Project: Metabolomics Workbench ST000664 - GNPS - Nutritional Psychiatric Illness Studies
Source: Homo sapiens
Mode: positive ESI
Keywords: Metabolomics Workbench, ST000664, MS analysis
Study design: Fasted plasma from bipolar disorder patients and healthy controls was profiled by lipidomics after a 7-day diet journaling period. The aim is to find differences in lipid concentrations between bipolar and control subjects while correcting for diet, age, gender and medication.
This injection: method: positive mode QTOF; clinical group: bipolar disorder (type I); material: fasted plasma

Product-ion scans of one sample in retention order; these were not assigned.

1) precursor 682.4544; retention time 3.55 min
mz	Relative intensity (%)
59.064	8
576.183	1
608.250	1
619.438	2
620.230	1
633.449	1
637.341	19
665.457	10
665.501	1
682.449	100

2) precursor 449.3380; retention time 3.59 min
mz	Relative intensity (%)
59.063	100
195.037	9
240.922	4
300.257	3
367.282	3
389.268	4
390.971	3
431.385	4
432.351	2
449.336	100

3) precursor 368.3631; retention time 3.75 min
mz	Relative intensity (%)
59.063	100
101.058	5
149.024	12
159.114	2
241.190	9
310.031	7
333.215	7
333.283	7
333.317	3
351.245	31
351.266	9
351.316	2

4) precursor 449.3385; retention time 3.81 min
mz	Relative intensity (%)
59.063	100
195.038	6
254.995	2
255.099	3
345.018	3
414.297	3
414.340	3
431.353	3
449.339	97

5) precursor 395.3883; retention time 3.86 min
mz	Relative intensity (%)
59.062	36
95.088	4
111.120	6
123.119	4
137.136	7
146.873	3
151.029	7
195.036	5
195.124	6
196.126	6
201.045	10
201.109	3
232.978	9
233.985	5
335.044	2
335.080	2
342.282	6
378.278	9
378.334	9
395.385	100

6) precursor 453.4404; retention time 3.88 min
mz	Relative intensity (%)
59.063	56
87.043	4
133.089	12
149.026	5
178.115	4
217.016	29
239.148	40
240.151	39
240.179	14
259.067	52
271.248	2
288.946	7
390.975	5
393.167	3
400.361	16
418.380	96
435.382	6
436.356	19
436.385	69
453.442	100

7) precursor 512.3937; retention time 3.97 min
mz	Relative intensity (%)
89.063	5
111.079	4
113.057	4
125.058	11
133.089	5
141.051	4
155.070	10
167.072	10
207.146	4
317.316	6
323.336	7
327.198	12
333.317	9
335.326	3
335.341	7
347.981	3
361.349	11
363.320	7
379.360	35
381.332	15
389.336	15
391.349	10
391.979	14
403.356	14
407.360	16
417.327	8
421.366	86
431.349	11
435.343	9
449.365	38
467.373	33
467.395	6
477.354	26
495.360	35
495.385	28
512.401	100

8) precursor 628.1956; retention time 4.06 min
mz	Relative intensity (%)
73.048	3
207.032	6
223.064	22
241.074	3
267.000	20
281.052	21
285.010	4
297.085	8
341.019	16
355.071	88
359.024	3
371.102	100
389.110	2
429.088	19
445.119	26
593.166	5
611.174	6
628.194	54

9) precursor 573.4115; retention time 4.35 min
mz	Relative intensity (%)
59.063	14
116.966	1
195.034	12
296.280	1
301.203	3
379.299	1
385.339	3
417.971	2
425.201	3
453.186	1
467.245	1
512.988	2
513.257	10
515.241	1
556.410	2
556.460	2
573.409	100

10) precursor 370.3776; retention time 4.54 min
mz	Relative intensity (%)
59.063	100
195.039	3
312.332	4
325.331	4
328.081	3
335.296	3
353.289	2
353.339	3
370.379	59

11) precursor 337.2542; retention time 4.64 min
mz	Relative intensity (%)
59.063	28
195.035	2
201.051	17
216.950	4
277.019	6
277.037	2
277.107	6
279.096	100
279.150	5
321.307	4
337.259	5

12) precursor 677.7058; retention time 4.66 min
mz	Relative intensity (%)
303.307	4
304.307	6
305.315	2
321.314	4
322.317	11
323.324	4
338.341	54
339.345	100
340.348	56

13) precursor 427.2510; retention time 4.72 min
mz	Relative intensity (%)
59.064	5
95.090	5
147.117	8
164.987	13
178.931	2
178.999	27
194.992	2
247.048	3
390.973	3
391.259	7
427.254	100

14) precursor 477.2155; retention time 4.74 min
mz	Relative intensity (%)
147.117	3
159.081	3
193.039	2
213.164	4
215.143	11
223.052	17
243.176	4
271.206	18
279.115	28
297.126	2
305.035	14
335.177	60
361.097	43
417.159	100
477.217	4

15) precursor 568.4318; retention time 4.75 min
mz	Relative intensity (%)
93.073	1
119.083	2
131.088	1
133.083	1
133.099	1
145.100	3
147.116	1
151.110	1
157.101	2
171.117	2
173.129	3
175.156	1
185.127	1
185.136	1
189.133	1
196.125	1
197.131	2
199.160	2
209.135	1
211.150	2
217.164	1
221.128	3
227.138	1
251.180	1
263.174	1
270.212	1
283.202	1
313.266	1
323.231	3
338.264	11
476.365	17
512.192	1
533.467	3
551.434	2
551.466	2
568.427	100

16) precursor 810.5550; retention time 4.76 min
mz	Relative intensity (%)
184.073	33
190.156	3
335.175	9
338.342	100
361.192	2
417.162	14
417.241	2
473.323	14
616.171	11
616.190	3
621.305	7
751.412	3
754.474	12

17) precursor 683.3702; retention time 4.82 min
mz	Relative intensity (%)
59.063	3
224.053	2
279.113	3
280.114	3
335.180	4
336.185	4
337.178	2
454.128	6
500.448	10
509.187	4
510.185	18
511.195	21
566.251	9
567.251	13
621.299	3
621.323	5
622.309	25
623.316	100
624.327	4
624.430	13
643.295	3
683.369	50

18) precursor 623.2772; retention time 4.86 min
mz	Relative intensity (%)
215.141	3
216.146	4
223.052	14
224.055	11
225.057	5
241.062	2
271.206	6
272.209	8
273.212	6
279.115	9
280.118	12
281.123	6
335.177	7
336.181	12
337.183	9
397.061	2
398.066	4
399.065	3
434.156	5
435.160	4
453.124	5
454.128	18
455.129	25
509.183	6
510.187	42
511.190	100
566.249	17
567.254	77
621.305	2

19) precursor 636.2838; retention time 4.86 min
mz	Relative intensity (%)
219.172	6
265.091	2
271.204	9
321.165	2
337.150	29
453.128	6
455.116	11
509.182	28
511.181	12
589.301	16
601.523	27
619.297	100
619.343	10
621.299	34
623.318	3

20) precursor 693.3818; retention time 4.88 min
mz	Relative intensity (%)
73.076	14
73.084	6
86.098	2
184.074	94
185.075	7
565.247	4
621.283	4
621.310	36
693.382	100

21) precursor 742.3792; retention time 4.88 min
mz	Relative intensity (%)
104.069	1
122.081	51
184.071	2
559.496	2
660.257	14
660.279	4
707.534	2
742.386	100

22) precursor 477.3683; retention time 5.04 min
mz	Relative intensity (%)
59.062	70
195.042	4
279.115	3
305.038	7
335.181	15
361.082	2
361.111	8
416.986	3
417.156	29
445.361	4
477.369	100

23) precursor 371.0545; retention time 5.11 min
mz	Relative intensity (%)
59.063	39
116.966	46
134.986	6
177.032	2
178.026	4
195.036	100
232.984	10
250.980	9
268.264	3
268.961	36
293.009	14
329.003	13
329.014	5
329.028	3
353.042	5
354.375	16
355.070	11
371.055	80

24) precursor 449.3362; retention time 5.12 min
mz	Relative intensity (%)
59.063	86
116.969	3
195.036	10
324.324	6
328.917	3
389.191	7
416.376	3
431.380	9
431.401	32
449.335	100

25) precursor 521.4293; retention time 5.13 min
mz	Relative intensity (%)
59.063	27
116.966	1
134.096	1
195.036	6
445.369	2
504.302	1
504.461	2
521.430	100

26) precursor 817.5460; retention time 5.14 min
mz	Relative intensity (%)
163.112	7
179.107	12
184.073	1
195.036	2
196.041	1
219.175	31
308.120	2
346.174	2
364.187	6
416.192	1
470.228	10
508.278	1
526.297	11
576.270	4
582.354	4
582.375	1
632.335	13
688.396	42
697.522	2
713.501	1
744.457	21
759.563	1
782.503	1
800.519	21
817.549	100

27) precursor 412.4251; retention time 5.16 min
mz	Relative intensity (%)
59.063	100
69.075	2
100.110	18
146.877	4
148.889	9
149.023	5
150.025	2
217.005	4
217.023	8
218.022	31
232.986	50
250.995	22
293.004	51
311.020	21
352.033	5
352.047	22
382.271	5
395.262	9
395.277	5
395.336	5
395.387	9
395.396	3
412.427	63

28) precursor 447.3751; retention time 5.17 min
mz	Relative intensity (%)
59.063	13
116.968	13
134.978	3
164.104	3
165.089	3
166.093	3
189.115	2
195.035	81
203.129	4
253.089	41
357.248	5
371.054	15
389.070	10
419.380	2
429.389	100
430.373	3

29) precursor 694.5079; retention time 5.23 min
mz	Relative intensity (%)
184.071	1
236.233	1
252.231	4
280.259	1
448.780	4
458.416	1
458.447	1
474.467	14
492.477	12
579.531	38
579.579	1
602.977	2
610.376	4
654.407	1
664.987	10
665.491	1
694.516	100

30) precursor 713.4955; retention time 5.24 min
mz	Relative intensity (%)
162.953	2
184.074	7
416.189	3
434.204	1
444.218	4
475.260	3
503.286	5
530.438	1
654.418	22
713.497	100

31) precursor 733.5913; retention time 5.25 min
mz	Relative intensity (%)
184.073	29
675.542	100
733.589	16

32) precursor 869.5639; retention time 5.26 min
mz	Relative intensity (%)
184.074	22
575.504	3
675.541	100
697.526	2
869.573	16

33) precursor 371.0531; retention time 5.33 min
mz	Relative intensity (%)
59.062	12
114.952	3
116.969	36
118.920	9
118.982	5
134.985	5
152.988	7
162.948	22
184.072	2
184.858	6
192.897	7
195.037	95
234.121	5
237.083	4
263.247	8
268.263	2
268.274	3
268.943	5
280.260	2
295.009	6
310.995	12
329.004	34
353.046	7
353.058	3
361.757	36
362.257	5
371.054	100

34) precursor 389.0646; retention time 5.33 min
mz	Relative intensity (%)
116.968	27
134.977	4
195.036	100
371.055	19
389.069	7

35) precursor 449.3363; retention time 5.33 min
mz	Relative intensity (%)
59.062	97
59.083	2
116.974	15
195.039	39
196.041	14
271.127	4
419.239	67
449.336	100

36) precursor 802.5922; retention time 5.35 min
mz	Relative intensity (%)
124.998	5
184.074	90
444.211	10
444.222	5
445.208	5
445.226	6
503.295	6
504.300	17
608.466	20
619.465	10
703.575	7
723.522	6
723.538	10
740.505	55
743.432	6
771.506	7
784.578	100

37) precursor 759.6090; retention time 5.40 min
mz	Relative intensity (%)
184.074	29
701.559	100
759.601	18

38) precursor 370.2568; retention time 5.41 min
mz	Relative intensity (%)
55.057	2
82.067	1
83.085	1
86.099	3
104.109	1
107.088	1
118.922	5
136.934	3
146.098	1
162.947	19
180.959	3
184.066	2
222.025	5
239.143	3
240.033	1
262.251	15
294.209	1
331.723	1
353.330	1
353.351	1
355.253	4
361.254	26
370.260	100

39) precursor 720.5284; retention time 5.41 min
mz	Relative intensity (%)
100.116	1
184.074	6
185.072	1
346.019	1
461.791	4
500.480	9
518.496	9
621.338	10
621.363	2
629.015	1
636.408	1
654.407	1
661.457	2
680.429	7
690.993	11
720.530	100

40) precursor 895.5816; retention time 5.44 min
mz	Relative intensity (%)
184.073	17
701.557	100
895.588	21
